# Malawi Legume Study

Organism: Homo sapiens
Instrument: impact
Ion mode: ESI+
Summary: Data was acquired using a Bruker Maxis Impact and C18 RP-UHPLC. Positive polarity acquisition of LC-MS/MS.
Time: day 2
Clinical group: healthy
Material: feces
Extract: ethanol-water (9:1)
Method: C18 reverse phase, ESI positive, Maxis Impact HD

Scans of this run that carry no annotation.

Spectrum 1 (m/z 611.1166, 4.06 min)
<mz_array>80.054 87.042 89.060 102.068 124.080 131.061 133.085 146.093 155.099 164.104 166.089 168.106 175.084 177.112 190.120 199.125 208.133 219.121 221.137 222.151 232.131 243.146 254.138 265.170 309.182 320.218 459.275 481.267</mz_array>
<intensity_array>8 17 46 24 45 9 100 49 28 8 6 7 6 62 7 31 9 12 43 7 8 10 7 12 11 6 6 7</intensity_array>

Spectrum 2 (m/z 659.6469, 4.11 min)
<mz_array>80.053 89.059 124.080 133.084 144.075 146.094 166.092 168.106 175.099 177.111 188.100 190.124 199.119 201.091 210.117 221.138 232.131 243.145 254.144 283.176 287.176 298.172 336.692 357.437 381.309 581.334 591.373 638.447</mz_array>
<intensity_array>18 100 17 75 20 21 17 23 12 84 24 18 16 10 18 59 29 31 15 11 12 12 15 11 10 14 11 10</intensity_array>

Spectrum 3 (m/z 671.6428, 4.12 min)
<mz_array>80.054 87.043 89.058 102.069 117.085 124.080 131.070 133.085 144.077 146.095 166.089 175.093 177.111 188.101 199.088 199.122 210.115 221.138 222.141 232.132 265.168 276.160 298.170 301.841 351.890 367.864 383.199 549.797</mz_array>
<intensity_array>12 30 49 14 24 40 17 100 30 45 23 15 67 39 11 30 26 48 15 19 20 19 20 16 11 11 12 14</intensity_array>

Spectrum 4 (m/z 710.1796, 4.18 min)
<mz_array>87.046 89.059 102.067 117.092 124.083 131.064 133.085 134.093 146.096 155.100 175.098 177.111 178.120 190.119 199.126 221.138 239.150 251.085 265.168 280.191 283.174 353.216 425.807 456.525 599.140 686.374 702.585 707.669</mz_array>
<intensity_array>9 46 13 16 28 11 100 7 12 21 19 51 13 9 27 18 7 7 16 9 10 8 7 8 8 7 9 8</intensity_array>

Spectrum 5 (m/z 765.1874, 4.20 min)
<mz_array>80.055 87.046 89.060 102.069 117.091 124.083 133.086 144.078 146.094 155.098 166.092 168.108 175.091 177.112 188.104 190.121 199.125 210.120 212.136 219.125 221.139 232.131 243.153 265.167 331.182 762.958 763.680 765.185</mz_array>
<intensity_array>8 21 100 28 10 9 99 18 12 12 16 21 11 63 12 17 28 13 12 12 35 24 20 22 11 12 14 66</intensity_array>

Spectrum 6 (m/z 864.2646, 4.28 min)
<mz_array>80.054 87.043 89.059 102.068 113.059 117.091 124.081 131.070 133.086 146.095 155.097 166.094 168.108 177.112 199.125 212.134 221.139 222.144 234.146 243.154 265.165 283.174 309.191 353.217 529.323 861.495 862.261 862.757</mz_array>
<intensity_array>7 22 88 14 7 20 25 7 100 13 10 7 11 57 11 19 44 7 7 18 34 7 15 15 9 12 8 11</intensity_array>

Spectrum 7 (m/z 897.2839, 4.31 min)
<mz_array>80.054 87.043 89.059 102.066 117.091 124.080 131.068 133.085 134.088 146.093 155.099 161.120 166.091 168.102 175.098 177.111 190.118 199.126 221.136 234.147 243.150 245.135 265.165 283.178 287.179 309.183 353.217 895.762</mz_array>
<intensity_array>8 12 81 12 15 30 8 100 10 17 18 8 8 8 9 65 10 29 36 8 21 8 26 10 15 9 19 10</intensity_array>

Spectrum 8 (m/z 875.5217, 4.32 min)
<mz_array>80.055 87.041 89.058 102.067 117.091 124.083 131.069 133.085 146.095 155.103 177.110 178.119 190.119 199.124 212.126 221.138 239.151 243.151 254.143 265.163 279.836 287.162 309.191 347.204 353.205 463.241 480.126 873.762</mz_array>
<intensity_array>28 15 79 14 18 28 26 100 26 17 90 15 14 28 16 53 17 32 16 27 13 23 18 18 15 17 13 26</intensity_array>

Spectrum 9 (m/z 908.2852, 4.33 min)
<mz_array>80.053 87.043 89.058 102.066 117.091 124.081 133.084 146.090 155.096 157.087 168.105 174.064 177.111 190.114 199.125 210.107 212.132 221.093 221.134 222.137 234.140 243.149 265.163 283.175 287.176 351.198 529.309 807.983</mz_array>
<intensity_array>7 15 53 20 17 39 100 12 15 9 12 7 52 8 15 7 14 7 30 8 8 23 15 13 11 7 7 7</intensity_array>

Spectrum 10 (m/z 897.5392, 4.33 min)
<mz_array>87.041 89.058 102.067 124.079 133.084 134.087 146.087 155.098 159.100 175.097 177.111 190.121 221.140 243.151 265.164 287.175 299.139 331.199 353.217 409.173 424.670 441.959 475.170 620.338 707.746 894.230 894.748 895.994</mz_array>
<intensity_array>40 73 29 16 100 19 16 25 15 18 89 12 43 48 50 13 27 16 16 12 11 13 25 11 13 20 15 22</intensity_array>

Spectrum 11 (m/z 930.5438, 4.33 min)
<mz_array>87.042 89.058 113.058 117.090 124.079 131.069 133.084 146.093 159.096 177.111 190.121 199.126 207.049 210.113 219.119 221.135 222.139 232.123 239.146 243.143 265.160 353.211 485.296 551.299 881.528 919.250 927.785 928.772</mz_array>
<intensity_array>38 100 20 21 28 14 100 28 11 65 12 27 15 11 12 53 11 13 11 15 22 15 15 15 12 11 20 17</intensity_array>

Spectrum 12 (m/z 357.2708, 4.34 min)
<mz_array>107.082 109.099 119.082 121.100 123.113 133.099 135.111 145.097 147.113 149.129 161.127 163.144 173.128 187.138 189.156 201.160 215.175 221.155 242.985 243.202 247.163 257.223 275.194 302.087 319.271 339.264 355.260 357.271</mz_array>
<intensity_array>8 8 7 7 5 8 5 4 7 11 10 9 6 4 7 7 5 13 5 5 7 5 10 5 5 8 6 100</intensity_array>

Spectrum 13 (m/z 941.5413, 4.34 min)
<mz_array>87.042 89.057 102.067 111.067 115.071 117.090 124.077 133.084 143.070 146.095 155.097 157.081 168.108 177.109 221.137 222.138 232.123 243.149 265.162 309.187 351.177 353.201 357.269 358.279 450.266 753.406 930.487 940.016</mz_array>
<intensity_array>29 84 24 9 14 11 12 100 9 28 13 12 14 63 51 13 9 23 21 15 9 9 39 9 10 9 12 13</intensity_array>

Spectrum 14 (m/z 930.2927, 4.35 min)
<mz_array>80.050 87.042 89.057 102.064 117.087 133.084 134.085 146.094 155.102 159.096 161.111 168.101 175.091 177.110 178.111 199.129 221.137 243.144 265.162 283.173 353.202 441.267 452.531 552.311 587.437 740.761 798.224 928.765</mz_array>
<intensity_array>11 29 43 32 12 100 18 12 11 11 11 13 14 38 22 13 17 13 18 13 14 11 15 13 12 11 11 11</intensity_array>

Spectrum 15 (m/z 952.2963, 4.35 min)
<mz_array>80.049 87.040 89.057 102.066 117.089 124.079 131.068 133.083 161.114 175.095 177.107 178.110 188.050 199.119 221.136 234.142 243.115 243.141 265.158 276.151 309.186 331.195 358.283 430.295 604.353 949.801 950.282 950.770</mz_array>
<intensity_array>17 16 66 30 10 24 21 100 10 13 69 13 11 16 25 15 11 30 27 12 17 10 12 11 10 11 15 19</intensity_array>

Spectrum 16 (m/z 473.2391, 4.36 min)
<mz_array>89.056 102.064 111.068 120.061 123.114 124.078 133.084 134.103 135.082 145.103 149.129 150.134 152.052 158.154 161.124 164.088 166.082 177.120 192.116 205.124 209.148 215.176 272.735 289.205 357.194 357.269 358.268 375.286</mz_array>
<intensity_array>20 20 5 5 6 11 18 8 6 5 7 5 5 5 5 5 5 8 5 6 6 6 5 7 6 100 16 14</intensity_array>

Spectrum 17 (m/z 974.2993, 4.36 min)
<mz_array>89.056 102.064 117.087 133.081 137.059 139.046 155.097 158.091 166.089 175.090 177.106 188.102 221.131 309.181 358.270 493.236 529.627 549.985 626.370 661.389 712.375 755.293 835.163 884.224 902.477 943.814 958.217 972.306</mz_array>
<intensity_array>94 13 15 100 10 11 15 11 18 11 51 20 33 18 18 12 11 12 18 14 11 12 14 12 13 12 11 13</intensity_array>

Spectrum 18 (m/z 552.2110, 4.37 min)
<mz_array>80.052 87.040 89.057 102.065 111.069 117.088 124.077 131.068 133.082 146.090 155.096 168.102 177.107 188.099 190.114 199.120 221.133 243.144 265.156 395.214 413.223 414.230 431.229 493.180 511.192 529.199 530.197 531.197</mz_array>
<intensity_array>33 22 77 44 5 6 58 6 100 36 15 15 56 8 8 19 20 8 6 11 16 5 10 11 15 41 14 5</intensity_array>

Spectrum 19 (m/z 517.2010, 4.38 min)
<mz_array>80.052 87.041 89.057 90.061 102.064 107.066 117.089 124.078 133.082 137.060 142.933 144.073 146.088 155.098 161.059 166.087 168.103 174.067 177.107 188.097 210.112 219.103 221.132 222.134 250.802 251.070 277.088 517.206</mz_array>
<intensity_array>50 20 90 11 64 11 15 35 100 12 40 31 22 27 10 28 33 12 84 12 20 17 17 12 12 10 11 29</intensity_array>

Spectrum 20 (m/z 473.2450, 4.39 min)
<mz_array>80.053 81.069 89.057 99.988 102.066 124.082 133.086 135.115 137.058 147.116 149.130 161.128 163.149 167.104 195.143 207.136 216.184 222.158 223.092 243.208 247.158 254.120 275.199 357.269 358.235 358.274 375.279 376.293</mz_array>
<intensity_array>4 8 6 4 8 4 8 7 4 4 12 5 5 4 6 5 8 4 4 4 4 4 8 100 4 32 13 4</intensity_array>

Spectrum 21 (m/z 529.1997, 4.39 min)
<mz_array>80.052 87.041 89.058 102.065 124.078 133.084 134.085 144.072 146.090 152.058 155.097 166.088 168.105 175.088 177.109 199.120 207.047 207.787 210.110 221.138 227.100 232.130 249.113 250.807 254.141 265.154 357.266 403.200</mz_array>
<intensity_array>39 10 100 35 66 83 8 14 46 9 27 29 10 25 51 17 9 10 13 16 9 11 8 7 11 11 7 9</intensity_array>

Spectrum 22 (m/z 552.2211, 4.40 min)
<mz_array>80.052 87.043 89.058 90.062 102.066 124.080 133.084 144.075 146.091 155.097 166.090 168.106 177.109 207.051 221.138 232.129 395.217 413.229 414.233 431.242 449.252 493.185 494.184 511.192 512.199 529.203 530.208 531.201</mz_array>
<intensity_array>8 6 22 4 9 20 33 10 11 7 10 9 25 4 12 4 12 33 10 13 5 12 5 25 8 100 28 8</intensity_array>

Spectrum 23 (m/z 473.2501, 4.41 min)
<mz_array>95.084 102.066 124.079 127.100 133.083 135.115 147.117 149.128 150.135 155.097 168.104 175.148 177.111 179.101 200.123 204.087 207.146 221.152 247.172 248.876 256.975 275.199 289.215 357.273 358.276 359.281 375.284 377.028</mz_array>
<intensity_array>4 11 5 5 11 10 4 10 5 3 5 8 5 3 4 4 6 4 4 5 4 11 7 100 41 5 14 3</intensity_array>

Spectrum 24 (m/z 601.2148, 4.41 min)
<mz_array>80.053 87.042 89.058 90.063 102.067 111.073 117.089 124.079 131.067 133.084 134.088 144.076 146.091 155.097 166.088 168.105 175.091 177.110 188.100 190.118 199.124 210.116 212.130 221.137 232.124 254.139 265.162 437.233</mz_array>
<intensity_array>26 23 99 6 35 5 5 52 7 100 9 9 36 24 10 21 9 68 14 11 22 9 8 22 8 7 10 5</intensity_array>

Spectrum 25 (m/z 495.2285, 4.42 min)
<mz_array>80.054 89.058 124.079 143.067 152.061 155.109 166.074 177.108 186.127 219.042 221.134 235.119 301.007 307.117 336.185 377.261 380.247 397.143 397.263 398.267 400.711 429.227 430.228 437.272 444.217 452.175 465.240 477.028</mz_array>
<intensity_array>12 29 6 6 6 5 5 9 9 6 7 9 6 6 7 5 5 6 100 26 6 6 5 5 6 5 8 5</intensity_array>

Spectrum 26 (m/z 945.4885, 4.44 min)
<mz_array>175.147 187.153 201.022 203.178 207.138 215.175 243.209 247.168 357.272 357.397 358.276 359.286 404.328 495.484 539.223 557.221 575.241 576.236 576.256 582.998 746.174 749.557 750.568 752.452 812.513 849.721 915.935 921.539</mz_array>
<intensity_array>4 2 2 4 3 4 3 4 100 3 27 5 2 3 3 3 21 2 3 3 2 3 2 2 4 2 4 2</intensity_array>

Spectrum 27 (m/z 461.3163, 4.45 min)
<mz_array>80.027 86.096 95.080 116.044 119.147 127.039 133.082 146.092 180.105 197.837 200.065 235.795 237.163 239.123 243.104 255.138 297.045 348.258 357.194 359.651 405.488 409.264 432.239 432.310 442.087 454.060 459.303 461.315</mz_array>
<intensity_array>4 4 3 7 7 5 9 7 5 8 4 6 4 4 5 5 4 5 4 6 5 6 4 7 4 4 4 100</intensity_array>

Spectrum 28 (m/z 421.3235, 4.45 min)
<mz_array>119.084 129.088 133.104 143.078 148.064 157.098 161.132 171.114 172.116 185.126 201.156 203.179 213.159 227.175 246.183 253.201 254.205 295.233 296.237 335.183 349.273 367.296 368.289 385.304 386.261 386.304 387.316 403.322</mz_array>
<intensity_array>12 9 9 9 7 6 14 12 7 10 7 12 14 14 7 11 13 8 7 7 7 31 8 100 6 16 9 30</intensity_array>

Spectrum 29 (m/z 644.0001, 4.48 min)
<mz_array>87.038 89.058 102.067 124.082 133.085 144.077 155.078 166.098 177.108 187.150 199.122 207.785 221.101 221.134 251.064 271.128 454.910 467.692 486.232 488.014 509.884 532.982 534.293 584.910 608.567 613.324 625.202 644.001</mz_array>
<intensity_array>12 83 31 34 100 27 12 14 20 14 17 15 12 26 16 17 12 13 13 14 14 13 12 12 17 13 15 48</intensity_array>

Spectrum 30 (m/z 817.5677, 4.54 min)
<mz_array>199.145 213.162 245.150 337.247 355.259 356.261 357.265 373.269 374.273 375.272 391.278 799.556 800.558 817.567</mz_array>
<intensity_array>3 3 3 5 100 25 4 57 15 3 4 6 3 24</intensity_array>

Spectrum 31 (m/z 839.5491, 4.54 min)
<mz_array>355.259 356.260 373.268 431.270 432.275 433.277 449.280 450.285 465.244 632.404 632.904 633.403 839.550</mz_array>
<intensity_array>10 4 4 100 28 4 7 3 4 5 3 2 25</intensity_array>

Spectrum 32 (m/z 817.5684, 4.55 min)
<mz_array>199.147 213.161 245.150 273.182 337.250 355.259 356.263 357.265 373.269 374.272 391.278 799.555 800.555 817.569</mz_array>
<intensity_array>2 5 4 3 3 100 30 3 68 17 6 8 6 24</intensity_array>

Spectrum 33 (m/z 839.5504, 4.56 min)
<mz_array>355.259 356.260 373.269 374.272 426.308 431.271 432.274 433.277 449.281 632.406 632.901 839.551</mz_array>
<intensity_array>8 4 2 4 2 100 25 3 6 2 2 17</intensity_array>

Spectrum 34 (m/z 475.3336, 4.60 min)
<mz_array>119.083 123.059 164.968 175.023 197.081 243.882 275.895 283.208 283.284 294.970 304.821 322.898 330.168 330.198 339.231 348.010 349.122 385.260 393.305 395.204 405.939 411.076 415.070 415.241 425.221 433.687 446.064 475.334</mz_array>
<intensity_array>10 8 8 7 9 7 7 10 6 9 8 7 9 7 7 8 8 7 8 7 8 6 10 9 7 7 6 100</intensity_array>

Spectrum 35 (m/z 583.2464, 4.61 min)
<mz_array>80.055 124.078 133.090 166.093 168.106 171.107 177.111 188.079 209.102 221.133 236.144 254.097 271.105 296.121 297.120 299.132 300.141 315.130 331.164 464.261 465.217 466.474 502.182 528.599 550.001 565.250 581.241 583.250</mz_array>
<intensity_array>17 15 13 7 7 9 16 8 8 12 9 7 9 12 55 10 9 10 8 13 7 7 10 9 8 9 8 100</intensity_array>

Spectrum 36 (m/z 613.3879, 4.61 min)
<mz_array>89.058 102.066 124.078 128.115 133.084 136.919 141.017 144.072 166.086 175.147 188.158 197.796 207.023 208.968 215.185 229.191 365.315 383.327 384.328 401.339 402.334 413.223 419.351 441.293 482.920 511.199 529.191 579.765</mz_array>
<intensity_array>27 18 24 16 43 17 11 17 14 11 13 12 12 13 17 13 44 100 17 54 26 14 15 14 15 30 11 11</intensity_array>

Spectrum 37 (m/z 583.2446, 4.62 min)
<mz_array>80.055 87.044 89.058 101.057 102.064 124.079 133.083 142.936 155.093 177.109 185.789 193.103 198.091 209.105 210.117 223.127 244.290 264.104 269.136 297.119 298.124 299.135 345.135 350.160 394.817 436.177 581.030 583.246</mz_array>
<intensity_array>4 5 9 3 5 10 10 5 6 8 4 5 4 9 7 3 3 4 4 44 3 6 3 4 4 4 3 100</intensity_array>

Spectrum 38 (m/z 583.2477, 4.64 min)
<mz_array>89.055 102.066 124.079 133.083 144.078 166.004 177.104 187.084 208.101 209.110 210.110 225.090 238.109 252.118 269.121 279.110 297.117 298.124 299.125 320.176 392.176 436.174 437.190 450.193 493.170 572.459 575.715 583.247</mz_array>
<intensity_array>4 7 8 4 6 2 3 3 3 2 3 3 3 2 5 3 17 14 6 3 2 2 3 2 5 2 2 100</intensity_array>

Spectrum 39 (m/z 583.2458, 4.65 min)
<mz_array>80.054 89.056 117.089 124.080 133.084 158.105 164.105 165.060 168.112 177.112 209.102 237.099 271.108 275.930 285.988 297.121 298.119 299.140 316.137 330.153 384.067 451.206 461.210 463.190 465.222 541.075 581.720 583.245</mz_array>
<intensity_array>4 6 3 3 5 2 2 2 3 5 6 2 2 3 2 40 10 5 3 3 2 3 3 2 3 2 3 100</intensity_array>

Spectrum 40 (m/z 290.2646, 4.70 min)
<mz_array>88.038 106.082 113.990 188.038 208.058 218.045 224.939 227.159 242.238 243.247 248.148 248.909 249.061 252.306 256.115 272.240 276.047 290.265</mz_array>
<intensity_array>8 6 7 9 5 9 6 9 14 4 5 9 7 13 8 5 8 100</intensity_array>

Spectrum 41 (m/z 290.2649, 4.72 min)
<mz_array>81.067 82.020 95.086 110.030 127.985 137.094 184.995 193.015 220.015 232.991 235.062 236.087 239.948 242.213 242.247 260.161 261.107 290.266</mz_array>
<intensity_array>5 6 6 7 5 7 8 4 4 9 6 6 10 6 30 9 7 100</intensity_array>

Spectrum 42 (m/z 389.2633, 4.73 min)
<mz_array>83.083 109.100 119.083 121.067 129.101 149.024 155.001 159.115 167.083 184.014 198.136 212.982 224.876 231.171 257.152 284.254 286.037 288.885 295.215 340.070 348.020 352.168 355.937 357.293 361.087 376.950 387.296 389.263</mz_array>
<intensity_array>7 10 9 8 7 10 7 13 7 9 9 14 7 8 8 10 7 7 10 8 10 8 9 10 11 8 12 100</intensity_array>

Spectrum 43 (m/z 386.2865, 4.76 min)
<mz_array>81.072 84.080 95.085 96.087 123.119 132.059 145.101 183.170 184.152 203.105 230.943 242.199 253.163 255.157 269.913 278.070 287.136 299.006 302.836 308.926 329.186 341.009 345.205 346.004 356.831 362.996 367.337 386.286</mz_array>
<intensity_array>7 6 20 8 7 8 6 10 8 7 7 7 10 7 13 8 10 8 7 8 7 8 7 8 7 7 7 100</intensity_array>

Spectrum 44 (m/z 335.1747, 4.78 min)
<mz_array>84.959 95.009 117.994 135.966 154.934 174.028 177.121 204.980 209.992 210.866 216.981 227.066 228.902 235.919 236.997 246.113 250.145 256.317 264.164 285.068 285.922 294.939 305.981 313.207 314.978 317.298 333.194 333.317</mz_array>
<intensity_array>56 40 58 56 42 56 42 63 63 42 95 51 42 49 72 100 95 40 63 49 56 49 56 100 46 53 37 49</intensity_array>

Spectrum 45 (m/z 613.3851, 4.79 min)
<mz_array>89.060 119.088 123.116 142.026 159.027 172.940 177.035 177.109 190.956 281.306 365.316 366.337 383.327 384.331 385.327 399.331 401.336 413.235 414.235 440.331 458.942 481.939 505.827 511.193 529.200 547.639 554.299 578.379</mz_array>
<intensity_array>23 16 14 13 34 13 11 29 15 12 25 14 100 43 12 19 12 14 13 13 14 15 12 57 13 12 16 18</intensity_array>

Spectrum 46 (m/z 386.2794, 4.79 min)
<mz_array>78.016 85.029 95.083 98.984 103.038 123.080 123.119 136.918 149.008 149.126 165.158 166.167 169.006 189.162 215.021 215.173 223.156 231.105 257.156 273.118 293.961 363.249 367.185 368.171 375.215 377.158 378.671 386.284</mz_array>
<intensity_array>5 11 16 8 6 5 10 7 5 5 7 8 6 5 17 10 8 6 8 7 5 7 11 7 5 7 9 100</intensity_array>

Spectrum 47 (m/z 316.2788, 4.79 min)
<mz_array>93.015 105.036 149.023 149.058 150.061 150.090 171.002 207.029 214.015 218.849 227.129 238.820 257.092 263.087 263.256 271.108 280.264 281.268 288.925 288.947 299.270</mz_array>
<intensity_array>8 8 9 100 6 5 8 6 7 7 7 8 6 11 6 6 8 7 7 7 10</intensity_array>

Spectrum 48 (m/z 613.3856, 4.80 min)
<mz_array>89.060 127.111 133.084 149.130 172.942 175.144 177.110 177.151 178.891 190.952 253.196 283.237 306.975 365.318 381.308 383.327 384.328 402.347 413.227 431.233 490.989 493.190 511.202 512.203 560.354 577.365 587.191 595.379</mz_array>
<intensity_array>9 6 10 12 6 7 7 6 6 8 8 7 7 23 6 100 30 11 8 8 6 9 21 7 6 9 7 6</intensity_array>

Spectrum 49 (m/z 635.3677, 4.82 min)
<mz_array>110.072 133.082 155.099 166.087 173.150 174.051 177.112 199.025 215.016 221.129 225.999 229.139 275.113 324.106 366.366 393.068 399.120 459.342 460.334 465.194 500.674 522.330 526.337 535.836 593.227 604.137 633.356 635.370</mz_array>
<intensity_array>8 11 7 7 10 8 13 12 7 8 9 8 9 7 8 6 6 32 26 6 8 6 8 8 7 7 11 100</intensity_array>

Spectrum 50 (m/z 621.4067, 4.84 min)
<mz_array>167.999 227.923 243.941 245.936 246.917 247.933 248.920 265.947 269.931 287.945 288.923 289.940 290.920 291.941 309.949 311.942 329.957 331.947 351.964 393.965 413.975 415.975 455.977 475.987 477.989 540.001 558.007 621.409</mz_array>
<intensity_array>6 7 13 16 7 10 7 9 10 12 5 9 6 10 12 7 7 10 7 10 13 11 7 16 15 24 18 100</intensity_array>

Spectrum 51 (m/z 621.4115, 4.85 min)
<mz_array>125.989 204.972 210.921 227.923 243.938 245.933 247.929 250.905 254.920 265.940 269.929 289.939 309.953 311.944 329.957 349.958 351.958 371.965 393.964 413.966 415.970 455.985 475.985 477.977 540.002 541.002 558.011 621.411</mz_array>
<intensity_array>4 4 3 3 6 7 4 3 3 3 3 6 5 3 3 4 7 3 8 4 3 7 4 5 16 3 8 100</intensity_array>
